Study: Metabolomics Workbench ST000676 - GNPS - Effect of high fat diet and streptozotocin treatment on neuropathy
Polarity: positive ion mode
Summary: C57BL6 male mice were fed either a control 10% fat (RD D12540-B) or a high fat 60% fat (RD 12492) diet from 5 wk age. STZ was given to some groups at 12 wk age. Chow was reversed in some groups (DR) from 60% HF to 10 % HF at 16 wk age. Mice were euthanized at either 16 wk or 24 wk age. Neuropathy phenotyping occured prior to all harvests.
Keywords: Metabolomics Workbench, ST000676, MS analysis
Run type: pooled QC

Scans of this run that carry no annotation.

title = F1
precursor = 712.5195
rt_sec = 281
#1 712.5137 Th, 100
#2 695.5099 Th, 1
#3 695.3975 Th, 2
#4 694.3978 Th, 3
#5 694.3699 Th, 5
#6 694.3380 Th, 3
#7 668.3077 Th, 4
#8 652.1508 Th, 4
#9 644.3177 Th, 1
#10 644.2872 Th, 7
#11 625.4105 Th, 2
#12 621.3098 Th, 5
#13 621.2813 Th, 3
#14 509.1814 Th, 2
#15 501.4574 Th, 1
#16 184.0747 Th, 4
#17 89.1141 Th, 3
#18 88.1124 Th, 12

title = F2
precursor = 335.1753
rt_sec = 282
#1 335.1764 Th, 100
#2 283.1496 Th, 2
#3 283.1389 Th, 3
#4 279.1067 Th, 15
#5 271.2046 Th, 19
#6 256.9693 Th, 10
#7 243.1930 Th, 3
#8 243.1743 Th, 2
#9 223.0490 Th, 10
#10 215.1344 Th, 2
#11 213.1605 Th, 6
#12 205.0828 Th, 3
#13 159.0790 Th, 5
#14 157.0989 Th, 3
#15 155.0931 Th, 3
#16 149.0222 Th, 12
#17 121.1043 Th, 6
#18 57.0744 Th, 4

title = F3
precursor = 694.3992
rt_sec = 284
#1 694.3995 Th, 100
#2 621.3105 Th, 4
#3 579.5346 Th, 30
#4 74.0976 Th, 10

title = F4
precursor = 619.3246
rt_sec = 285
#1 601.5023 Th, 100
#2 560.1823 Th, 72
#3 546.1631 Th, 71
#4 509.1829 Th, 35
#5 396.3830 Th, 61

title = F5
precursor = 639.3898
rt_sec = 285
#1 624.1389 Th, 7
#2 623.7559 Th, 7
#3 623.3616 Th, 5
#4 622.3132 Th, 100
#5 621.3109 Th, 13
#6 566.2505 Th, 39
#7 565.2484 Th, 15
#8 510.1884 Th, 26
#9 509.1848 Th, 19
#10 454.1266 Th, 11
#11 453.1228 Th, 9
#12 336.1812 Th, 13
#13 335.1776 Th, 11
#14 280.1180 Th, 7
#15 279.1149 Th, 8
#16 272.2094 Th, 8
#17 271.2060 Th, 7
#18 223.0517 Th, 6

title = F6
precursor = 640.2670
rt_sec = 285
#1 623.3161 Th, 100
#2 622.3143 Th, 15
#3 567.2545 Th, 29
#4 566.2523 Th, 11
#5 511.1916 Th, 23
#6 510.1890 Th, 18
#7 509.1862 Th, 4
#8 455.1296 Th, 7
#9 454.1274 Th, 6
#10 337.1837 Th, 4
#11 336.1811 Th, 6
#12 335.1772 Th, 4
#13 280.1180 Th, 4
#14 279.1148 Th, 4
#15 272.2097 Th, 3
#16 223.0525 Th, 3

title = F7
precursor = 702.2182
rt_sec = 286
#1 702.2164 Th, 100
#2 667.1740 Th, 14
#3 651.1429 Th, 3
#4 644.3000 Th, 3
#5 643.2911 Th, 14
#6 519.1406 Th, 3
#7 503.1077 Th, 2
#8 445.1201 Th, 44
#9 429.0891 Th, 39
#10 371.1010 Th, 51
#11 355.0695 Th, 48
#12 341.0150 Th, 24
#13 315.0966 Th, 3
#14 297.0806 Th, 8
#15 281.0497 Th, 14
#16 266.9987 Th, 9
#17 223.0631 Th, 11
#18 207.0336 Th, 3

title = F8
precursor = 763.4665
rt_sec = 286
#1 722.2791 Th, 7
#2 721.3162 Th, 5
#3 721.2820 Th, 5
#4 703.3055 Th, 59
#5 661.2773 Th, 5
#6 643.2969 Th, 12
#7 622.3088 Th, 3
#8 621.3027 Th, 7
#9 616.1799 Th, 5
#10 338.2801 Th, 4
#11 143.1531 Th, 100
#12 143.1172 Th, 28

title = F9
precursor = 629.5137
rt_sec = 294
#1 612.4562 Th, 6
#2 612.4377 Th, 17
#3 611.5041 Th, 7
#4 569.3230 Th, 5
#5 413.2523 Th, 4
#6 389.2697 Th, 100
#7 371.2588 Th, 90
#8 353.2477 Th, 59
#9 351.3458 Th, 16
#10 350.3503 Th, 9
#11 350.3313 Th, 3
#12 335.2312 Th, 9
#13 307.2404 Th, 7
#14 301.1396 Th, 3
#15 271.2028 Th, 6
#16 253.1931 Th, 8
#17 159.1216 Th, 3

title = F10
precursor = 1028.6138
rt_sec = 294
#1 1028.6154 Th, 26
#2 638.3381 Th, 47
#3 621.3115 Th, 100
#4 565.2477 Th, 6
#5 509.1866 Th, 3
#6 391.2849 Th, 8

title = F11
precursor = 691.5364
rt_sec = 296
#1 691.5403 Th, 17
#2 413.2665 Th, 100
#3 301.1400 Th, 32
#4 184.0732 Th, 4

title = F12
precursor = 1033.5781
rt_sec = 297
#1 1033.5726 Th, 100
#2 643.2941 Th, 47
#3 413.2665 Th, 56

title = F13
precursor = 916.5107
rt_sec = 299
#1 638.3363 Th, 42
#2 621.3118 Th, 100
#3 565.2501 Th, 8
#4 279.1584 Th, 9

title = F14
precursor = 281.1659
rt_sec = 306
#1 281.1642 Th, 28
#2 207.0904 Th, 19
#3 206.0888 Th, 8
#4 205.0840 Th, 4
#5 151.0277 Th, 100
#6 150.0259 Th, 85
#7 149.0221 Th, 57
#8 123.0330 Th, 3
#9 122.0313 Th, 3
#10 121.0276 Th, 3

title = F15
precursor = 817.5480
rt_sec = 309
#1 817.5524 Th, 100
#2 800.5173 Th, 5
#3 744.4549 Th, 20
#4 688.3969 Th, 61
#5 632.3362 Th, 26
#6 576.2682 Th, 14
#7 470.2323 Th, 3
#8 219.1741 Th, 8
#9 163.1114 Th, 5

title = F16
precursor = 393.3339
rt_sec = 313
#1 393.3351 Th, 91
#2 357.2696 Th, 8
#3 281.1629 Th, 10
#4 280.1545 Th, 8
#5 263.1508 Th, 6
#6 169.0381 Th, 9
#7 168.0356 Th, 10
#8 167.0348 Th, 13
#9 151.0272 Th, 59
#10 150.0262 Th, 80
#11 149.0218 Th, 100
#12 114.1347 Th, 4
#13 113.1319 Th, 6
#14 71.0866 Th, 7
#15 57.0697 Th, 3

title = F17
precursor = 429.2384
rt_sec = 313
#1 429.2421 Th, 100
#2 280.9595 Th, 2
#3 219.1330 Th, 3
#4 205.1249 Th, 1
#5 191.0982 Th, 3
#6 179.1044 Th, 2
#7 177.0923 Th, 3
#8 165.0890 Th, 11
#9 159.1131 Th, 2
#10 135.0782 Th, 1
#11 102.1258 Th, 1
#12 97.1013 Th, 1
#13 88.1098 Th, 1
#14 71.0880 Th, 1

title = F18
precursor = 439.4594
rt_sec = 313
#1 439.4565 Th, 63
#2 422.2558 Th, 6
#3 398.2871 Th, 14
#4 379.2841 Th, 23
#5 352.3572 Th, 13
#6 102.1299 Th, 6
#7 88.1121 Th, 100
#8 59.0622 Th, 6

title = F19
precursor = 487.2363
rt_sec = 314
#1 487.2405 Th, 69
#2 470.4249 Th, 4
#3 445.3673 Th, 16
#4 427.3669 Th, 8
#5 417.1590 Th, 100
#6 361.1046 Th, 10
#7 305.0305 Th, 4
#8 229.0036 Th, 4
#9 209.0746 Th, 3
#10 165.0890 Th, 3
#11 165.0296 Th, 3
#12 147.0175 Th, 10
#13 97.0753 Th, 4

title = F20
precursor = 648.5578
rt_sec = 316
#1 648.5557 Th, 56
#2 631.5412 Th, 7
#3 391.2846 Th, 100
#4 373.2732 Th, 89
#5 355.2629 Th, 72
#6 337.2528 Th, 14
#7 159.1161 Th, 3

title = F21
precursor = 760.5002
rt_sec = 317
#1 702.5597 Th, 100
#2 701.5574 Th, 8
#3 184.0721 Th, 24

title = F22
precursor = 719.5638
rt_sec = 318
#1 719.5718 Th, 100
#2 702.4517 Th, 2
#3 618.1817 Th, 1
#4 617.1822 Th, 23
#5 616.1786 Th, 5
#6 616.1419 Th, 1
#7 441.3072 Th, 2
#8 441.2792 Th, 1
#9 301.1410 Th, 1
#10 219.1714 Th, 2
#11 184.0729 Th, 24

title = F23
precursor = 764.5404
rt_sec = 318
#1 764.5330 Th, 100
#2 747.5173 Th, 24
#3 729.4933 Th, 5
#4 724.5486 Th, 4
#5 723.5312 Th, 16
#6 711.4986 Th, 7
#7 706.5714 Th, 5
#8 691.3851 Th, 4
#9 664.4645 Th, 5
#10 623.4893 Th, 4
#11 617.1852 Th, 9
#12 579.5427 Th, 22
#13 575.5212 Th, 3
#14 413.2650 Th, 9
#15 337.2736 Th, 38
#16 313.2722 Th, 7
#17 220.1725 Th, 4
#18 184.0731 Th, 3

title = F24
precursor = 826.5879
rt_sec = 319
#1 826.5866 Th, 100
#2 808.5843 Th, 56
#3 767.5755 Th, 2
#4 184.0725 Th, 10

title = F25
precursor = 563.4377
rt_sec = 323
#1 563.4363 Th, 100
#2 546.2794 Th, 3
#3 545.5193 Th, 14
#4 507.3010 Th, 4
#5 503.4209 Th, 27
#6 503.3873 Th, 3
#7 485.4150 Th, 6
#8 456.3895 Th, 3
#9 451.2126 Th, 8
#10 445.3624 Th, 5
#11 429.3155 Th, 5
#12 413.2652 Th, 3
#13 301.1307 Th, 2
#14 285.1685 Th, 12
#15 173.0771 Th, 5
#16 167.0741 Th, 3
#17 165.0842 Th, 2
#18 59.0623 Th, 18

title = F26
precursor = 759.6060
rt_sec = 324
#1 701.5610 Th, 100
#2 700.4572 Th, 3
#3 618.4641 Th, 8
#4 219.1749 Th, 5
#5 184.0731 Th, 32
#6 139.1229 Th, 5

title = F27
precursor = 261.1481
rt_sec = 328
#1 261.1447 Th, 78
#2 243.1770 Th, 9
#3 231.1225 Th, 18
#4 226.1919 Th, 36
#5 201.0236 Th, 51
#6 160.0002 Th, 53
#7 158.9942 Th, 46
#8 140.0028 Th, 14
#9 99.9778 Th, 36
#10 98.9736 Th, 100

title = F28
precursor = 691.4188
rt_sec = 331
#1 691.4143 Th, 41
#2 673.5566 Th, 4
#3 413.2674 Th, 71
#4 301.1404 Th, 22
#5 186.0769 Th, 15
#6 185.0752 Th, 32
#7 184.0726 Th, 100

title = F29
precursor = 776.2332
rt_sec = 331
#1 776.2339 Th, 100
#2 741.1984 Th, 21
#3 717.4470 Th, 3
#4 593.4551 Th, 3
#5 519.1389 Th, 7
#6 503.1074 Th, 19
#7 445.1216 Th, 28
#8 429.0889 Th, 25
#9 415.0372 Th, 3
#10 389.1136 Th, 3
#11 371.1022 Th, 48
#12 355.0703 Th, 40
#13 341.0170 Th, 15
#14 297.0809 Th, 8
#15 281.0511 Th, 18
#16 266.9988 Th, 5
#17 223.0625 Th, 7
#18 207.0317 Th, 2

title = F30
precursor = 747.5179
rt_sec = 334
#1 747.5156 Th, 51
#2 689.5604 Th, 66
#3 575.5056 Th, 10
#4 469.3623 Th, 65
#5 301.1414 Th, 100
#6 184.0722 Th, 13

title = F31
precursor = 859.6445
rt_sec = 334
#1 777.5278 Th, 3
#2 469.3686 Th, 14
#3 413.2647 Th, 100

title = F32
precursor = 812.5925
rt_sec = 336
#1 812.5841 Th, 53
#2 804.5536 Th, 3
#3 754.5383 Th, 100
#4 184.0720 Th, 11

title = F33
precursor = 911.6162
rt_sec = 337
#1 911.6122 Th, 100
#2 867.5328 Th, 16
#3 827.5389 Th, 1
#4 826.5387 Th, 33
#5 767.4613 Th, 8
#6 753.5073 Th, 1
#7 643.4693 Th, 2
#8 517.3074 Th, 3
#9 516.3064 Th, 3

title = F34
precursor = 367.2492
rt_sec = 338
#1 322.3004 Th, 4
#2 301.1492 Th, 4
#3 89.1163 Th, 32
#4 88.1130 Th, 100

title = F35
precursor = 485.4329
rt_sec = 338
#1 485.4306 Th, 100
#2 468.4169 Th, 8
#3 467.2901 Th, 2
#4 271.2849 Th, 2
#5 111.1119 Th, 1
#6 109.1037 Th, 1
#7 59.0620 Th, 23

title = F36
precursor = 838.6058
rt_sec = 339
#1 838.6084 Th, 50
#2 780.5571 Th, 100
#3 184.0731 Th, 12

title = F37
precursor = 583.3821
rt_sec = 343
#1 583.3846 Th, 80
#2 255.2301 Th, 4
#3 219.1741 Th, 100

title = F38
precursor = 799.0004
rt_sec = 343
#1 782.5653 Th, 24
#2 781.5670 Th, 4
#3 780.5394 Th, 8
#4 778.5468 Th, 18
#5 478.3341 Th, 13
#6 391.2802 Th, 87
#7 279.1571 Th, 5
#8 261.1428 Th, 7
#9 219.1743 Th, 6
#10 185.0798 Th, 8
#11 184.0743 Th, 100
#12 167.0368 Th, 10
#13 149.0238 Th, 32

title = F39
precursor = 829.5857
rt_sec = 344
#1 829.5780 Th, 100
#2 827.5421 Th, 1
#3 811.5757 Th, 1
#4 804.5348 Th, 1
#5 803.5502 Th, 1
#6 802.5307 Th, 1
#7 782.5407 Th, 1
#8 778.5250 Th, 1
#9 770.5096 Th, 1
#10 770.4752 Th, 3
#11 756.5517 Th, 10
#12 646.4914 Th, 1
#13 645.4798 Th, 1
#14 624.4950 Th, 1
#15 219.1738 Th, 1
#16 184.0720 Th, 6

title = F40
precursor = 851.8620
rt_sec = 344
#1 833.6037 Th, 8
#2 833.5755 Th, 13
#3 831.5938 Th, 13
#4 831.5703 Th, 8
#5 830.5721 Th, 29
#6 826.5473 Th, 10
#7 793.5747 Th, 67
#8 793.5342 Th, 25
#9 793.4966 Th, 47
#10 793.4688 Th, 30
#11 792.5847 Th, 16
#12 792.5280 Th, 9
#13 792.4377 Th, 9
#14 781.5581 Th, 10
#15 669.5184 Th, 10
#16 669.4811 Th, 100
#17 668.6027 Th, 14
#18 184.0715 Th, 25

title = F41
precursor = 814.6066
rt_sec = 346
#1 814.6026 Th, 28
#2 756.5558 Th, 100
#3 184.0732 Th, 11

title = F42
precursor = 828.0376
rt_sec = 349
#1 828.0449 Th, 37
#2 809.5910 Th, 7
#3 808.5811 Th, 10
#4 807.6025 Th, 14
#5 807.5710 Th, 31
#6 806.5751 Th, 23
#7 803.5441 Th, 48
#8 802.5439 Th, 60
#9 793.4775 Th, 10
#10 769.4813 Th, 100
#11 768.4919 Th, 6
#12 768.4700 Th, 10
#13 743.4677 Th, 7
#14 645.4860 Th, 99
#15 644.4695 Th, 11
#16 623.5128 Th, 9
#17 619.4724 Th, 7
#18 184.0731 Th, 30

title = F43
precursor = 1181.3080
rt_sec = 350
#1 1150.3010 Th, 14
#2 853.5620 Th, 18
#3 852.5748 Th, 16
#4 852.5464 Th, 18
#5 830.5618 Th, 24
#6 829.5458 Th, 15
#7 828.5471 Th, 38
#8 826.5334 Th, 16
#9 804.5464 Th, 15
#10 803.5361 Th, 33
#11 802.5455 Th, 100
#12 781.5657 Th, 14
#13 780.5450 Th, 51
#14 778.5365 Th, 71
#15 726.5570 Th, 52
#16 725.5577 Th, 85
#17 704.5698 Th, 22
#18 703.5787 Th, 47

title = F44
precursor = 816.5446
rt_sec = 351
#1 816.5418 Th, 100
#2 808.5781 Th, 9
#3 807.5723 Th, 10
#4 806.5725 Th, 7
#5 804.5464 Th, 4
#6 803.5385 Th, 5
#7 802.5405 Th, 8
#8 780.5518 Th, 6
#9 758.5620 Th, 87
#10 757.5613 Th, 11
#11 518.2661 Th, 3
#12 184.0728 Th, 14

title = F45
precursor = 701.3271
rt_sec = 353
#1 684.4808 Th, 49
#2 415.3366 Th, 16
#3 414.3420 Th, 16
#4 184.0793 Th, 38
#5 184.0685 Th, 100
#6 119.0886 Th, 6

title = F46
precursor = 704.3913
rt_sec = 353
#1 702.3354 Th, 8
#2 686.5705 Th, 17
#3 185.0760 Th, 44
#4 184.0733 Th, 100
#5 125.0001 Th, 8
#6 86.0976 Th, 3

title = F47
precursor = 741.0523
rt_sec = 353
#1 741.0546 Th, 6
#2 726.5519 Th, 9
#3 725.5593 Th, 100
#4 722.5687 Th, 5
#5 719.4604 Th, 11
#6 704.5910 Th, 9
#7 703.5742 Th, 70
#8 682.4630 Th, 8
#9 666.4831 Th, 31
#10 600.4982 Th, 5
#11 599.5008 Th, 4
#12 598.4835 Th, 3
#13 595.4775 Th, 7
#14 552.5015 Th, 7
#15 551.4901 Th, 4
#16 542.4892 Th, 21
#17 184.0719 Th, 35

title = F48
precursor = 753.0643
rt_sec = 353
#1 753.0709 Th, 5
#2 743.4730 Th, 8
#3 726.5575 Th, 31
#4 725.5556 Th, 100
#5 706.5442 Th, 5
#6 705.5592 Th, 8
#7 704.5941 Th, 5
#8 704.5634 Th, 8
#9 703.6299 Th, 5
#10 703.5729 Th, 81
#11 667.4689 Th, 4
#12 666.4884 Th, 12
#13 666.4644 Th, 6
#14 619.4821 Th, 9
#15 619.4453 Th, 4
#16 580.5400 Th, 4
#17 542.4899 Th, 9
#18 184.0748 Th, 35

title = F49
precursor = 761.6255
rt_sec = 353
#1 761.6230 Th, 24
#2 703.5764 Th, 100
#3 184.0729 Th, 21

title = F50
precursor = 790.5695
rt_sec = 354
#1 783.6097 Th, 6
#2 783.5811 Th, 22
#3 783.5566 Th, 14
#4 782.5715 Th, 100
#5 781.5641 Th, 28
#6 781.5363 Th, 7
#7 780.5577 Th, 33
#8 778.5376 Th, 4
#9 757.5579 Th, 50
#10 756.5549 Th, 65
#11 731.4630 Th, 63
#12 703.5758 Th, 93
#13 649.5131 Th, 25
#14 607.4659 Th, 52
#15 185.0748 Th, 5
#16 184.0717 Th, 95

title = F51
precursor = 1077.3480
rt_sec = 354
#1 1077.3458 Th, 79
#2 829.5449 Th, 4
#3 726.6099 Th, 4
#4 726.5601 Th, 54
#5 725.5591 Th, 100
#6 667.5015 Th, 3
#7 667.4747 Th, 5
#8 666.4847 Th, 10
#9 542.5001 Th, 3

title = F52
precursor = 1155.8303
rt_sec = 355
#1 1155.8337 Th, 100
#2 828.5452 Th, 8
#3 807.5617 Th, 3
#4 806.5637 Th, 8
#5 805.5724 Th, 4
#6 805.5513 Th, 5
#7 804.5502 Th, 46
#8 802.5406 Th, 4
#9 783.5784 Th, 3
#10 782.5743 Th, 2
#11 778.5400 Th, 4
#12 745.4756 Th, 3
#13 727.5773 Th, 3
#14 726.5553 Th, 18
#15 725.5585 Th, 71
#16 703.5742 Th, 12
#17 666.4847 Th, 7
#18 184.0717 Th, 3

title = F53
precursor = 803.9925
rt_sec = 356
#1 801.9955 Th, 5
#2 784.5781 Th, 30
#3 783.5706 Th, 86
#4 782.5650 Th, 79
#5 779.5392 Th, 6
#6 778.5319 Th, 8
#7 745.5565 Th, 61
#8 745.4800 Th, 90
#9 744.5648 Th, 4
#10 744.5109 Th, 4
#11 621.4849 Th, 71
#12 620.4679 Th, 3
#13 599.5037 Th, 11
#14 219.1728 Th, 4
#15 185.0752 Th, 6
#16 184.0730 Th, 100
#17 146.9805 Th, 5

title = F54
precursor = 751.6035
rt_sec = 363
#1 692.5005 Th, 100
#2 568.5077 Th, 56

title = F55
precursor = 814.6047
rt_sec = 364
#1 806.5670 Th, 5
#2 756.5520 Th, 100
#3 754.5389 Th, 5
#4 673.5164 Th, 7
#5 631.5118 Th, 4
#6 629.5422 Th, 5
#7 603.5343 Th, 7
#8 339.2866 Th, 3
#9 184.0728 Th, 40

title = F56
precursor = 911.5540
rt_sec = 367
#1 911.5639 Th, 100
#2 829.5558 Th, 82
#3 828.5521 Th, 3
#4 770.4858 Th, 11
#5 770.4454 Th, 3
#6 646.4995 Th, 6
#7 646.4708 Th, 2

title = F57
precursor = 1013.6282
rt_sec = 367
#1 957.6053 Th, 14
#2 957.5442 Th, 27
#3 829.5437 Th, 38
#4 828.5510 Th, 19
#5 828.5279 Th, 19
#6 808.5661 Th, 25
#7 807.5719 Th, 48
#8 806.6208 Th, 12
#9 806.5720 Th, 100
#10 214.1217 Th, 85
#11 198.1271 Th, 3
#12 184.0688 Th, 10

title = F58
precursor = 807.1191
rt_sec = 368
#1 804.9978 Th, 3
#2 803.9988 Th, 6
#3 496.3409 Th, 3
#4 185.0745 Th, 10
#5 184.9611 Th, 4
#6 184.0723 Th, 100
#7 124.9996 Th, 11
#8 86.0973 Th, 5

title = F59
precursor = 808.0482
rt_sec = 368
#1 805.0003 Th, 6
#2 185.0751 Th, 34
#3 184.0725 Th, 100
#4 124.9997 Th, 10
#5 86.0975 Th, 4

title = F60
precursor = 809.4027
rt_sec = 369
#1 806.9990 Th, 9
#2 187.0800 Th, 4
#3 186.0776 Th, 31
#4 185.0760 Th, 49
#5 184.0729 Th, 100
#6 124.9992 Th, 5
